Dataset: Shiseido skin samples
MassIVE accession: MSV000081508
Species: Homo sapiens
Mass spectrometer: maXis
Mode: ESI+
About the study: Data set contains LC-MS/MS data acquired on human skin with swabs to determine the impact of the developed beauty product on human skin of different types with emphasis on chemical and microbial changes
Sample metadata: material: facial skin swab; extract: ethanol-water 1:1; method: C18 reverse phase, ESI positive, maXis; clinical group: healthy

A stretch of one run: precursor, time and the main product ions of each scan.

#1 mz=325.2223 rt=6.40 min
Masse 323.255 Int. 100; Masse 273.105 Int. 30; Masse 299.163 Int. 26; Masse 209.058 Int. 26; Masse 317.085 Int. 19; Masse 265.252 Int. 18; Masse 265.273 Int. 18; Masse 283.266 Int. 17; Masse 306.174 Int. 13; Masse 149.983 Int. 11

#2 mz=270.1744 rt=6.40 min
Masse 214.159 Int. 100; Masse 113.096 Int. 34; Masse 172.113 Int. 34; Masse 81.067 Int. 31; Masse 251.200 Int. 31; Masse 218.199 Int. 31; Masse 123.081 Int. 23; Masse 261.925 Int. 23; Masse 239.230 Int. 21; Masse 117.953 Int. 19

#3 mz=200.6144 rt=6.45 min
Masse 167.022 Int. 100; Masse 109.100 Int. 39; Masse 171.063 Int. 36; Masse 149.009 Int. 30; Masse 118.944 Int. 24; Masse 174.058 Int. 6; Masse 114.887 Int. 5

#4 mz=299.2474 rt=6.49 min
Masse 283.170 Int. 100; Masse 125.130 Int. 89; Masse 95.084 Int. 86; Masse 151.112 Int. 86; Masse 245.223 Int. 79; Masse 282.117 Int. 78; Masse 279.230 Int. 76; Masse 244.887 Int. 74; Masse 175.148 Int. 73; Masse 283.266 Int. 70

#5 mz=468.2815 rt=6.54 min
Masse 283.175 Int. 100; Masse 465.787 Int. 66; Masse 166.088 Int. 43; Masse 284.180 Int. 38; Masse 457.809 Int. 37; Masse 465.282 Int. 36; Masse 133.082 Int. 36; Masse 457.304 Int. 33; Masse 325.234 Int. 30; Masse 177.115 Int. 29

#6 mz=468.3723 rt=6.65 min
Masse 451.362 Int. 100; Masse 452.366 Int. 30; Masse 177.112 Int. 17; Masse 133.087 Int. 12; Masse 89.058 Int. 10; Masse 283.175 Int. 8; Masse 301.276 Int. 5; Masse 257.245 Int. 5; Masse 284.176 Int. 4; Masse 239.156 Int. 4

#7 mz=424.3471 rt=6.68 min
Masse 407.336 Int. 100; Masse 408.340 Int. 38; Masse 239.145 Int. 13; Masse 177.111 Int. 13; Masse 133.085 Int. 9; Masse 257.244 Int. 9; Masse 405.185 Int. 8; Masse 89.063 Int. 6; Masse 151.093 Int. 5; Masse 363.309 Int. 4

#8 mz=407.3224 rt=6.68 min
Masse 89.059 Int. 100; Masse 133.085 Int. 60; Masse 169.192 Int. 34; Masse 239.147 Int. 33; Masse 177.114 Int. 29; Masse 113.130 Int. 28; Masse 258.247 Int. 24; Masse 240.158 Int. 16; Masse 405.190 Int. 16; Masse 405.214 Int. 16

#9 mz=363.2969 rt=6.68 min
Masse 195.121 Int. 100; Masse 133.084 Int. 59; Masse 89.059 Int. 38; Masse 177.117 Int. 30; Masse 224.130 Int. 19; Masse 301.222 Int. 16; Masse 125.079 Int. 14; Masse 151.095 Int. 13; Masse 169.203 Int. 13; Masse 127.144 Int. 13

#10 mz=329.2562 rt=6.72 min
Masse 237.220 Int. 100; Masse 311.256 Int. 55; Masse 219.211 Int. 44; Masse 255.233 Int. 24; Masse 135.114 Int. 20; Masse 121.099 Int. 17; Masse 312.258 Int. 15; Masse 238.223 Int. 15; Masse 137.132 Int. 10; Masse 239.232 Int. 9

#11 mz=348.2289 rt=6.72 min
Masse 311.191 Int. 100; Masse 237.221 Int. 76; Masse 223.046 Int. 74; Masse 329.268 Int. 46; Masse 329.882 Int. 45; Masse 215.037 Int. 40; Masse 293.180 Int. 38; Masse 269.916 Int. 36; Masse 107.086 Int. 32; Masse 308.129 Int. 30

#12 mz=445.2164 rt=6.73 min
Masse 443.329 Int. 100; Masse 389.173 Int. 15; Masse 315.090 Int. 15; Masse 259.031 Int. 14; Masse 333.106 Int. 13; Masse 179.071 Int. 8; Masse 343.160 Int. 7; Masse 180.070 Int. 7; Masse 371.151 Int. 7; Masse 121.100 Int. 6

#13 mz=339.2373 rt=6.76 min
Masse 198.227 Int. 100; Masse 200.235 Int. 97; Masse 222.147 Int. 60; Masse 337.214 Int. 56; Masse 298.268 Int. 51; Masse 123.121 Int. 38; Masse 337.102 Int. 37; Masse 281.178 Int. 36; Masse 289.117 Int. 34; Masse 295.222 Int. 33

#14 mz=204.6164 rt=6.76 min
Masse 167.023 Int. 100; Masse 149.012 Int. 75; Masse 135.117 Int. 38; Masse 185.031 Int. 33; Masse 198.874 Int. 30; Masse 125.109 Int. 25; Masse 95.086 Int. 24; Masse 193.115 Int. 22; Masse 202.119 Int. 22; Masse 159.035 Int. 20

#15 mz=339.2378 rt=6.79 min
Masse 200.238 Int. 100; Masse 99.083 Int. 64; Masse 296.288 Int. 56; Masse 283.157 Int. 53; Masse 337.260 Int. 52; Masse 184.201 Int. 49; Masse 253.112 Int. 48; Masse 337.093 Int. 48; Masse 331.240 Int. 44; Masse 311.182 Int. 42

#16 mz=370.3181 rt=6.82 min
Masse 106.086 Int. 100; Masse 309.275 Int. 53; Masse 324.320 Int. 45; Masse 107.090 Int. 28; Masse 263.232 Int. 20; Masse 326.197 Int. 20; Masse 350.196 Int. 19; Masse 301.170 Int. 16; Masse 289.962 Int. 16; Masse 309.210 Int. 15

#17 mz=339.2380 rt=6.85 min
Masse 321.120 Int. 100; Masse 315.179 Int. 95; Masse 249.125 Int. 85; Masse 259.085 Int. 85; Masse 337.112 Int. 81; Masse 303.193 Int. 75; Masse 89.060 Int. 73; Masse 337.236 Int. 71; Masse 321.198 Int. 66; Masse 97.099 Int. 64

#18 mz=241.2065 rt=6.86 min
Masse 223.204 Int. 100; Masse 205.195 Int. 61; Masse 135.116 Int. 30; Masse 206.197 Int. 30; Masse 185.152 Int. 29; Masse 224.209 Int. 23; Masse 125.096 Int. 23; Masse 153.127 Int. 23; Masse 123.116 Int. 19; Masse 157.120 Int. 17

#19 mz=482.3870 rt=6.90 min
Masse 283.175 Int. 100; Masse 284.177 Int. 15; Masse 133.084 Int. 15; Masse 177.113 Int. 13; Masse 465.380 Int. 12; Masse 89.058 Int. 6; Masse 466.380 Int. 5; Masse 134.090 Int. 4; Masse 330.878 Int. 4; Masse 285.183 Int. 3

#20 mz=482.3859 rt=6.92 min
Masse 283.176 Int. 100; Masse 133.086 Int. 18; Masse 465.389 Int. 16; Masse 284.175 Int. 11; Masse 477.163 Int. 11; Masse 465.227 Int. 9; Masse 464.889 Int. 9; Masse 89.058 Int. 8; Masse 433.791 Int. 8; Masse 466.382 Int. 8

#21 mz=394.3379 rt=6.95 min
Masse 195.122 Int. 100; Masse 377.328 Int. 34; Masse 133.085 Int. 16; Masse 273.238 Int. 14; Masse 372.226 Int. 14; Masse 89.058 Int. 13; Masse 195.151 Int. 13; Masse 242.996 Int. 13; Masse 377.184 Int. 12; Masse 247.224 Int. 12

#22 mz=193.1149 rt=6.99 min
Masse 109.075 Int. 100; Masse 150.932 Int. 55

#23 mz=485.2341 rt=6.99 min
Masse 403.277 Int. 100; Masse 365.300 Int. 97; Masse 465.229 Int. 97; Masse 466.232 Int. 86; Masse 366.304 Int. 85; Masse 483.410 Int. 83; Masse 483.236 Int. 82; Masse 483.345 Int. 74; Masse 299.054 Int. 71; Masse 142.935 Int. 61

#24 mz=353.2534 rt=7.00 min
Masse 351.284 Int. 100; Masse 123.119 Int. 96; Masse 351.242 Int. 73; Masse 263.237 Int. 56; Masse 195.102 Int. 55; Masse 81.066 Int. 52; Masse 153.125 Int. 45; Masse 303.184 Int. 28; Masse 351.177 Int. 27; Masse 290.892 Int. 26

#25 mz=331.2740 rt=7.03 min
Masse 313.271 Int. 100; Masse 314.279 Int. 71; Masse 239.234 Int. 64; Masse 97.105 Int. 29; Masse 173.933 Int. 29; Masse 81.070 Int. 28; Masse 329.193 Int. 27; Masse 307.950 Int. 27; Masse 111.114 Int. 25; Masse 240.238 Int. 25

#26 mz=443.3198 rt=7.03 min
Masse 275.788 Int. 100; Masse 335.231 Int. 74; Masse 347.312 Int. 71; Masse 359.038 Int. 69; Masse 366.317 Int. 66; Masse 127.151 Int. 63; Masse 423.165 Int. 63; Masse 433.232 Int. 62; Masse 99.112 Int. 61; Masse 162.994 Int. 60

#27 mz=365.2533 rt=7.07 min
Masse 355.214 Int. 100; Masse 86.106 Int. 85; Masse 300.878 Int. 83; Masse 93.070 Int. 69; Masse 243.045 Int. 58; Masse 363.304 Int. 55; Masse 159.112 Int. 51; Masse 251.162 Int. 51; Masse 264.172 Int. 50; Masse 173.043 Int. 49

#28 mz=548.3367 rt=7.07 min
Masse 546.364 Int. 100; Masse 133.084 Int. 98; Masse 545.346 Int. 85; Masse 89.058 Int. 80; Masse 537.857 Int. 72; Masse 144.078 Int. 71; Masse 537.006 Int. 69; Masse 199.102 Int. 67; Masse 545.867 Int. 67; Masse 537.373 Int. 65

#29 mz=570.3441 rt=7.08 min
Masse 509.253 Int. 100; Masse 567.893 Int. 73; Masse 568.215 Int. 71; Masse 567.366 Int. 70; Masse 406.048 Int. 57; Masse 251.075 Int. 55; Masse 373.159 Int. 48; Masse 195.078 Int. 48; Masse 240.150 Int. 48; Masse 559.839 Int. 47

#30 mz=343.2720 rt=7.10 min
Masse 251.234 Int. 100; Masse 233.226 Int. 46; Masse 325.273 Int. 44; Masse 343.277 Int. 29; Masse 341.354 Int. 22; Masse 121.101 Int. 15; Masse 135.113 Int. 15; Masse 269.247 Int. 11; Masse 119.081 Int. 10; Masse 227.208 Int. 10

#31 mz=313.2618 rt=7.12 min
Masse 294.184 Int. 100; Masse 311.198 Int. 74; Masse 239.232 Int. 73; Masse 185.148 Int. 66; Masse 289.178 Int. 58; Masse 259.121 Int. 56; Masse 275.272 Int. 56; Masse 203.053 Int. 55; Masse 199.170 Int. 49; Masse 151.105 Int. 49

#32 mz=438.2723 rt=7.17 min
Masse 435.779 Int. 100; Masse 177.112 Int. 73; Masse 89.058 Int. 59; Masse 436.278 Int. 57; Masse 402.313 Int. 51; Masse 413.266 Int. 49; Masse 313.203 Int. 44; Masse 125.129 Int. 41; Masse 133.087 Int. 40; Masse 153.048 Int. 35

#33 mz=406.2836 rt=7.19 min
Masse 140.037 Int. 100; Masse 141.039 Int. 4

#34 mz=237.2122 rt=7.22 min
Masse 95.086 Int. 100; Masse 163.146 Int. 67; Masse 178.065 Int. 62; Masse 137.128 Int. 61; Masse 231.086 Int. 60; Masse 194.100 Int. 56; Masse 219.211 Int. 44; Masse 111.076 Int. 38; Masse 220.857 Int. 21; Masse 149.054 Int. 12

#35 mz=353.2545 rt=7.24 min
Masse 134.091 Int. 100; Masse 339.286 Int. 91; Masse 335.895 Int. 82; Masse 103.077 Int. 74; Masse 295.930 Int. 64; Masse 329.201 Int. 55; Masse 121.067 Int. 52; Masse 261.060 Int. 27; Masse 157.115 Int. 26; Masse 345.210 Int. 22

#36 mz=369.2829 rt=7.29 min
Masse 367.281 Int. 100; Masse 137.093 Int. 19; Masse 352.290 Int. 15; Masse 235.064 Int. 14; Masse 325.345 Int. 14; Masse 367.184 Int. 10; Masse 271.237 Int. 9; Masse 367.379 Int. 8; Masse 356.068 Int. 7; Masse 269.728 Int. 5

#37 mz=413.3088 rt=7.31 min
Masse 111.117 Int. 100; Masse 379.197 Int. 73; Masse 189.049 Int. 71; Masse 240.244 Int. 68; Masse 213.163 Int. 68; Masse 411.162 Int. 66; Masse 137.129 Int. 58; Masse 376.176 Int. 57; Masse 397.341 Int. 56; Masse 337.168 Int. 51

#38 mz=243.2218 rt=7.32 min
Masse 117.085 Int. 100; Masse 85.100 Int. 77; Masse 223.206 Int. 62

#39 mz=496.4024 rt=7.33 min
Masse 479.392 Int. 100; Masse 480.393 Int. 27; Masse 283.175 Int. 15; Masse 133.083 Int. 9; Masse 285.275 Int. 8; Masse 481.404 Int. 7; Masse 89.061 Int. 6; Masse 177.111 Int. 5; Masse 177.126 Int. 5; Masse 439.268 Int. 4

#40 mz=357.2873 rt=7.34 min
Masse 265.252 Int. 100; Masse 339.289 Int. 46; Masse 247.241 Int. 25; Masse 121.101 Int. 20; Masse 266.254 Int. 14; Masse 135.117 Int. 8; Masse 283.264 Int. 8; Masse 109.102 Int. 7; Masse 97.098 Int. 7; Masse 123.119 Int. 6

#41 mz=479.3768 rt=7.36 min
Masse 251.042 Int. 100; Masse 462.257 Int. 93; Masse 177.109 Int. 45; Masse 308.119 Int. 45; Masse 419.222 Int. 45; Masse 252.055 Int. 42; Masse 285.277 Int. 42; Masse 476.296 Int. 42; Masse 421.240 Int. 40; Masse 420.243 Int. 39

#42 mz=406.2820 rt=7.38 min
Masse 140.038 Int. 100; Masse 391.341 Int. 56; Masse 195.124 Int. 10; Masse 247.241 Int. 10; Masse 346.008 Int. 8; Masse 261.106 Int. 8; Masse 89.055 Int. 7; Masse 255.177 Int. 6; Masse 392.329 Int. 6; Masse 153.053 Int. 5

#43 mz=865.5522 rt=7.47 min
Masse 863.569 Int. 100; Masse 581.315 Int. 17; Masse 177.115 Int. 7; Masse 309.288 Int. 6; Masse 425.224 Int. 6; Masse 313.222 Int. 6; Masse 259.185 Int. 5; Masse 718.218 Int. 5; Masse 219.174 Int. 5; Masse 225.250 Int. 5

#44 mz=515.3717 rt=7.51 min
Masse 309.277 Int. 100; Masse 513.372 Int. 72; Masse 197.132 Int. 38; Masse 481.259 Int. 32; Masse 213.116 Int. 31; Masse 490.027 Int. 31; Masse 152.100 Int. 31; Masse 341.309 Int. 31; Masse 381.285 Int. 30; Masse 317.168 Int. 28

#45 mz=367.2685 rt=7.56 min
Masse 331.216 Int. 100; Masse 335.951 Int. 68; Masse 109.098 Int. 62; Masse 127.071 Int. 52; Masse 265.168 Int. 52; Masse 285.128 Int. 52; Masse 132.099 Int. 51; Masse 247.081 Int. 49; Masse 365.136 Int. 46; Masse 277.828 Int. 44

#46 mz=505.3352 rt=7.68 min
Masse 157.122 Int. 100; Masse 117.089 Int. 43; Masse 215.164 Int. 41; Masse 99.083 Int. 30; Masse 175.139 Int. 29; Masse 81.030 Int. 24; Masse 234.179 Int. 17; Masse 176.130 Int. 17; Masse 207.140 Int. 16; Masse 235.158 Int. 16

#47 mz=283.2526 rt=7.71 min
Masse 265.251 Int. 100; Masse 247.240 Int. 62; Masse 85.101 Int. 19; Masse 163.146 Int. 17; Masse 153.125 Int. 15; Masse 181.154 Int. 12; Masse 199.166 Int. 10; Masse 177.163 Int. 10; Masse 149.129 Int. 10; Masse 109.100 Int. 10

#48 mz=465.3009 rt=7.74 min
Masse 339.215 Int. 100; Masse 357.227 Int. 60; Masse 321.215 Int. 44; Masse 184.888 Int. 40; Masse 323.244 Int. 39; Masse 283.256 Int. 36; Masse 356.182 Int. 30; Masse 395.294 Int. 28; Masse 335.251 Int. 27; Masse 143.109 Int. 26

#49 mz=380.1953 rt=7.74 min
Masse 358.196 Int. 100; Masse 357.190 Int. 93; Masse 359.189 Int. 86; Masse 189.007 Int. 76; Masse 339.180 Int. 60; Masse 185.012 Int. 55; Masse 203.021 Int. 48; Masse 339.216 Int. 42; Masse 341.171 Int. 42; Masse 357.234 Int. 40

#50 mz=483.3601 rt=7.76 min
Masse 481.355 Int. 100; Masse 227.124 Int. 15; Masse 348.138 Int. 12; Masse 481.424 Int. 12; Masse 481.302 Int. 12; Masse 481.273 Int. 11; Masse 178.895 Int. 10; Masse 282.283 Int. 10; Masse 457.870 Int. 10; Masse 466.214 Int. 10

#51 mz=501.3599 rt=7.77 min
Masse 313.272 Int. 100; Masse 227.130 Int. 68; Masse 245.141 Int. 57; Masse 484.371 Int. 47; Masse 499.307 Int. 47; Masse 483.373 Int. 44; Masse 246.143 Int. 30; Masse 498.317 Int. 25; Masse 309.279 Int. 22; Masse 171.102 Int. 20

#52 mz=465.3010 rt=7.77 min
Masse 125.096 Int. 100; Masse 378.237 Int. 90; Masse 111.116 Int. 88; Masse 266.146 Int. 82; Masse 327.213 Int. 81; Masse 198.964 Int. 80; Masse 251.039 Int. 71; Masse 346.982 Int. 68; Masse 352.182 Int. 68; Masse 200.014 Int. 66

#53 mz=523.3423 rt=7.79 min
Masse 521.338 Int. 100; Masse 233.173 Int. 55; Masse 511.365 Int. 49; Masse 505.416 Int. 47; Masse 157.048 Int. 38; Masse 503.374 Int. 38; Masse 341.199 Int. 38; Masse 169.083 Int. 38; Masse 311.308 Int. 36; Masse 507.203 Int. 35

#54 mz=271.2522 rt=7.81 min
Masse 85.117 Int. 100; Masse 101.105 Int. 91; Masse 83.049 Int. 56; Masse 253.148 Int. 46; Masse 220.111 Int. 43; Masse 252.989 Int. 21; Masse 226.801 Int. 15; Masse 101.059 Int. 14; Masse 241.267 Int. 14

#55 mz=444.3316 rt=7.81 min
Masse 109.099 Int. 100; Masse 174.992 Int. 63; Masse 314.788 Int. 59; Masse 133.085 Int. 57; Masse 110.100 Int. 56; Masse 121.119 Int. 52; Masse 314.266 Int. 52; Masse 123.079 Int. 50; Masse 371.311 Int. 49; Masse 442.313 Int. 47

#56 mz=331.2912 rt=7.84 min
Masse 313.291 Int. 100; Masse 267.864 Int. 53; Masse 127.146 Int. 47; Masse 329.309 Int. 46; Masse 218.863 Int. 44; Masse 284.813 Int. 40; Masse 236.880 Int. 36; Masse 165.094 Int. 18; Masse 271.172 Int. 15; Masse 113.142 Int. 12

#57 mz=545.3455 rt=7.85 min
Masse 157.122 Int. 100; Masse 543.388 Int. 96; Masse 99.079 Int. 46; Masse 158.124 Int. 24; Masse 215.165 Int. 20; Masse 331.249 Int. 18; Masse 447.285 Int. 17; Masse 264.190 Int. 17; Masse 489.320 Int. 16; Masse 380.266 Int. 15

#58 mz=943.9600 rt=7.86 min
Masse 533.372 Int. 100; Masse 407.289 Int. 98; Masse 702.112 Int. 92; Masse 420.256 Int. 91; Masse 517.286 Int. 86; Masse 250.011 Int. 84; Masse 942.110 Int. 78; Masse 261.186 Int. 73; Masse 509.299 Int. 70; Masse 917.428 Int. 70

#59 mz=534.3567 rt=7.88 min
Masse 157.120 Int. 100; Masse 117.090 Int. 70; Masse 99.079 Int. 42; Masse 177.113 Int. 42; Masse 175.134 Int. 28; Masse 233.174 Int. 26; Masse 81.028 Int. 21; Masse 295.188 Int. 21; Masse 89.062 Int. 21; Masse 115.076 Int. 21

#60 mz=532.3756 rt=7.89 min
Masse 233.174 Int. 100; Masse 99.079 Int. 50; Masse 215.164 Int. 46; Masse 157.123 Int. 46; Masse 529.411 Int. 41; Masse 117.087 Int. 36; Masse 175.131 Int. 35; Masse 177.119 Int. 31; Masse 257.193 Int. 29; Masse 115.076 Int. 29

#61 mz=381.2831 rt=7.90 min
Masse 365.235 Int. 100; Masse 225.100 Int. 74; Masse 340.866 Int. 57; Masse 254.064 Int. 49; Masse 315.013 Int. 49; Masse 247.015 Int. 40; Masse 366.313 Int. 39; Masse 337.884 Int. 37

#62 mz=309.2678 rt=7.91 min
Masse 97.099 Int. 100; Masse 291.262 Int. 48; Masse 225.191 Int. 46; Masse 153.133 Int. 40; Masse 249.148 Int. 36; Masse 211.179 Int. 33; Masse 193.163 Int. 32; Masse 129.128 Int. 30; Masse 213.182 Int. 28; Masse 273.260 Int. 27

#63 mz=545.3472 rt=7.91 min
Masse 535.374 Int. 100; Masse 543.416 Int. 80; Masse 247.168 Int. 74; Masse 251.190 Int. 70; Masse 176.146 Int. 65; Masse 115.077 Int. 64; Masse 399.159 Int. 64; Masse 542.457 Int. 62; Masse 325.299 Int. 59; Masse 235.097 Int. 57

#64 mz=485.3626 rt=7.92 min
Masse 483.367 Int. 100; Masse 117.091 Int. 28; Masse 311.290 Int. 22; Masse 162.075 Int. 22; Masse 425.336 Int. 20; Masse 203.069 Int. 19; Masse 187.098 Int. 17; Masse 192.850 Int. 17; Masse 333.124 Int. 17; Masse 338.339 Int. 16

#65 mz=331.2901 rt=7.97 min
Masse 292.831 Int. 100; Masse 220.859 Int. 75; Masse 162.903 Int. 71; Masse 285.818 Int. 47; Masse 268.030 Int. 41; Masse 313.290 Int. 40; Masse 313.870 Int. 24

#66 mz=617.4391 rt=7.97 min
Masse 615.441 Int. 100; Masse 443.671 Int. 21; Masse 242.162 Int. 17; Masse 97.074 Int. 16; Masse 182.889 Int. 15; Masse 338.325 Int. 15; Masse 591.646 Int. 13; Masse 363.216 Int. 11; Masse 443.323 Int. 11; Masse 86.094 Int. 11

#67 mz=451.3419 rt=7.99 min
Masse 273.184 Int. 100; Masse 449.326 Int. 90; Masse 169.101 Int. 86; Masse 187.147 Int. 80; Masse 199.017 Int. 76; Masse 175.147 Int. 75; Masse 99.082 Int. 74; Masse 391.339 Int. 68; Masse 201.164 Int. 65; Masse 149.075 Int. 63

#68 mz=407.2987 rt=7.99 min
Masse 131.071 Int. 100; Masse 140.036 Int. 93; Masse 203.017 Int. 89; Masse 222.908 Int. 84; Masse 87.043 Int. 82; Masse 368.947 Int. 76; Masse 405.291 Int. 73; Masse 161.837 Int. 28

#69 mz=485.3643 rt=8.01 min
Masse 483.360 Int. 100; Masse 435.716 Int. 39; Masse 113.134 Int. 39; Masse 483.258 Int. 38; Masse 373.217 Int. 37; Masse 428.705 Int. 33; Masse 225.020 Int. 32; Masse 247.222 Int. 30; Masse 466.265 Int. 30; Masse 139.110 Int. 29

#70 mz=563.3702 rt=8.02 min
Masse 157.122 Int. 100; Masse 429.283 Int. 38; Masse 99.081 Int. 32; Masse 233.177 Int. 28; Masse 175.132 Int. 24; Masse 117.091 Int. 19; Masse 115.076 Int. 18; Masse 215.162 Int. 18; Masse 291.216 Int. 17; Masse 371.239 Int. 17

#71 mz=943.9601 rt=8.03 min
Masse 907.531 Int. 100; Masse 450.333 Int. 96; Masse 939.686 Int. 94; Masse 397.104 Int. 83; Masse 922.805 Int. 80; Masse 511.411 Int. 78; Masse 667.705 Int. 78; Masse 804.899 Int. 78; Masse 929.726 Int. 78; Masse 189.089 Int. 74

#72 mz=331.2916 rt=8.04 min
Masse 313.286 Int. 100; Masse 258.885 Int. 82; Masse 254.289 Int. 74; Masse 80.946 Int. 73; Masse 107.066 Int. 69; Masse 295.284 Int. 67; Masse 118.078 Int. 52; Masse 159.116 Int. 50; Masse 302.904 Int. 28

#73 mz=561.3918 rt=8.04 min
Masse 175.133 Int. 100; Masse 157.121 Int. 94; Masse 117.090 Int. 68; Masse 99.079 Int. 66; Masse 233.171 Int. 48; Masse 291.223 Int. 40; Masse 429.285 Int. 39; Masse 81.029 Int. 30; Masse 206.142 Int. 28; Masse 215.159 Int. 23

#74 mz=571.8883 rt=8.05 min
Masse 157.121 Int. 100; Masse 99.077 Int. 88; Masse 215.162 Int. 61; Masse 235.162 Int. 51; Masse 233.172 Int. 49; Masse 117.090 Int. 33; Masse 505.328 Int. 31; Masse 371.231 Int. 29; Masse 331.224 Int. 27; Masse 553.365 Int. 26

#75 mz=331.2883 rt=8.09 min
Masse 149.060 Int. 100; Masse 251.274 Int. 94; Masse 313.312 Int. 93; Masse 95.014 Int. 89; Masse 162.895 Int. 86; Masse 257.246 Int. 80; Masse 312.835 Int. 73; Masse 276.149 Int. 63; Masse 200.881 Int. 59; Masse 312.171 Int. 33

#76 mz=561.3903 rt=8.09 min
Masse 233.179 Int. 100; Masse 99.079 Int. 90; Masse 117.092 Int. 81; Masse 159.142 Int. 61; Masse 559.515 Int. 60; Masse 157.128 Int. 56; Masse 118.096 Int. 53; Masse 217.167 Int. 45; Masse 422.824 Int. 44; Masse 255.236 Int. 43

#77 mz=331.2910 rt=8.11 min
Masse 313.293 Int. 100; Masse 99.068 Int. 64; Masse 177.126 Int. 43; Masse 179.067 Int. 42; Masse 230.868 Int. 39; Masse 315.293 Int. 38; Masse 98.974 Int. 37; Masse 218.864 Int. 28; Masse 251.276 Int. 14; Masse 157.968 Int. 8

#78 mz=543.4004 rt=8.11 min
Masse 99.081 Int. 100; Masse 360.840 Int. 96; Masse 173.014 Int. 94; Masse 541.405 Int. 77; Masse 255.159 Int. 75; Masse 79.069 Int. 72; Masse 425.346 Int. 69; Masse 525.383 Int. 64; Masse 157.126 Int. 54; Masse 321.255 Int. 51

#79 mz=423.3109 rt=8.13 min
Masse 195.074 Int. 100; Masse 241.886 Int. 95; Masse 394.798 Int. 72; Masse 284.818 Int. 67; Masse 216.916 Int. 59; Masse 121.097 Int. 49; Masse 192.105 Int. 28; Masse 405.051 Int. 22; Masse 377.217 Int. 16

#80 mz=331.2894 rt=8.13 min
Masse 176.106 Int. 100; Masse 149.066 Int. 87; Masse 251.277 Int. 81; Masse 162.903 Int. 80; Masse 79.021 Int. 72; Masse 254.827 Int. 71; Masse 264.840 Int. 57; Masse 282.851 Int. 52; Masse 313.289 Int. 48; Masse 192.066 Int. 38

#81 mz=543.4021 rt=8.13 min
Masse 302.209 Int. 100; Masse 541.119 Int. 84; Masse 447.324 Int. 67; Masse 339.091 Int. 66; Masse 184.889 Int. 65; Masse 540.412 Int. 56; Masse 473.330 Int. 54; Masse 450.912 Int. 54; Masse 481.996 Int. 48; Masse 526.479 Int. 46

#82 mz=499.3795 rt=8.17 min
Masse 497.373 Int. 100; Masse 242.272 Int. 64; Masse 298.985 Int. 58; Masse 419.362 Int. 53; Masse 95.082 Int. 45; Masse 174.034 Int. 42; Masse 237.229 Int. 42; Masse 404.739 Int. 41; Masse 281.250 Int. 40; Masse 215.133 Int. 34

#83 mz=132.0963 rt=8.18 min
Masse 109.018 Int. 100; Masse 87.097 Int. 85; Masse 115.965 Int. 58; Masse 117.957 Int. 56

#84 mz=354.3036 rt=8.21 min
Masse 331.305 Int. 100; Masse 328.870 Int. 32; Masse 125.075 Int. 28; Masse 315.820 Int. 25; Masse 117.075 Int. 23; Masse 287.855 Int. 22; Masse 349.309 Int. 18; Masse 330.949 Int. 5

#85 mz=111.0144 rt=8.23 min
Masse 111.089 Int. 100; Masse 110.078 Int. 71; Masse 111.052 Int. 34; Masse 111.068 Int. 30

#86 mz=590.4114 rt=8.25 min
Masse 157.121 Int. 100; Masse 99.077 Int. 40; Masse 175.135 Int. 35; Masse 233.180 Int. 28; Masse 291.218 Int. 27; Masse 117.091 Int. 24; Masse 371.241 Int. 24; Masse 215.165 Int. 23; Masse 158.127 Int. 19; Masse 159.142 Int. 19

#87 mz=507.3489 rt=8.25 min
Masse 505.354 Int. 100; Masse 209.187 Int. 77; Masse 241.126 Int. 60; Masse 478.102 Int. 58; Masse 442.968 Int. 55; Masse 342.794 Int. 53; Masse 356.140 Int. 51; Masse 195.095 Int. 45; Masse 505.003 Int. 45; Masse 208.914 Int. 45

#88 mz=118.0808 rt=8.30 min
Masse 76.078 Int. 100

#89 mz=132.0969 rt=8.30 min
Masse 132.100 Int. 100; Masse 99.510 Int. 62; Masse 115.967 Int. 31; Masse 86.094 Int. 22; Masse 91.506 Int. 20; Masse 109.517 Int. 13; Masse 121.276 Int. 5; Masse 96.457 Int. 5

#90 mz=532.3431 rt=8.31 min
Masse 532.349 Int. 100; Masse 89.059 Int. 31; Masse 377.247 Int. 29; Masse 178.131 Int. 25; Masse 127.171 Int. 24; Masse 462.734 Int. 22; Masse 514.657 Int. 21; Masse 529.352 Int. 21; Masse 138.091 Int. 20; Masse 184.887 Int. 20

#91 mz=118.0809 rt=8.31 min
Masse 101.031 Int. 100; Masse 97.417 Int. 18

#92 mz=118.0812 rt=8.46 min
Masse 102.707 Int. 100

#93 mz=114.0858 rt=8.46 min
Masse 86.057 Int. 100; Masse 97.008 Int. 24

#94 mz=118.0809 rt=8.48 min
Masse 118.086 Int. 100

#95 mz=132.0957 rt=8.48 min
Masse 132.099 Int. 100; Masse 111.016 Int. 92; Masse 112.015 Int. 63; Masse 116.976 Int. 61; Masse 108.923 Int. 49; Masse 100.955 Int. 48; Masse 86.091 Int. 39

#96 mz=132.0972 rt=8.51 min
Masse 86.097 Int. 100; Masse 112.017 Int. 52; Masse 100.954 Int. 42; Masse 118.959 Int. 37; Masse 101.011 Int. 36; Masse 94.943 Int. 34; Masse 115.955 Int. 32; Masse 86.121 Int. 31; Masse 87.100 Int. 29

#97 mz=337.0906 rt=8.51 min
Masse 247.096 Int. 100; Masse 319.164 Int. 82; Masse 89.056 Int. 79; Masse 335.115 Int. 76; Masse 277.151 Int. 71; Masse 293.079 Int. 63; Masse 294.824 Int. 61; Masse 335.214 Int. 61

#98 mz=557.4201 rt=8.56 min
Masse 175.128 Int. 100; Masse 444.775 Int. 92; Masse 473.322 Int. 85; Masse 542.476 Int. 73; Masse 260.975 Int. 63; Masse 206.004 Int. 60; Masse 292.835 Int. 56; Masse 317.173 Int. 56; Masse 190.904 Int. 54; Masse 469.708 Int. 52

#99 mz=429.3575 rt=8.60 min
Masse 269.880 Int. 100; Masse 148.048 Int. 92; Masse 427.354 Int. 80; Masse 301.152 Int. 66; Masse 352.771 Int. 54; Masse 309.232 Int. 50; Masse 403.791 Int. 27; Masse 109.098 Int. 26; Masse 304.881 Int. 20

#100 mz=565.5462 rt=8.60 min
Masse 310.307 Int. 100; Masse 282.277 Int. 87; Masse 299.299 Int. 32; Masse 309.334 Int. 25; Masse 281.294 Int. 25; Masse 175.139 Int. 23; Masse 311.318 Int. 21; Masse 549.908 Int. 15; Masse 327.335 Int. 13; Masse 300.302 Int. 13
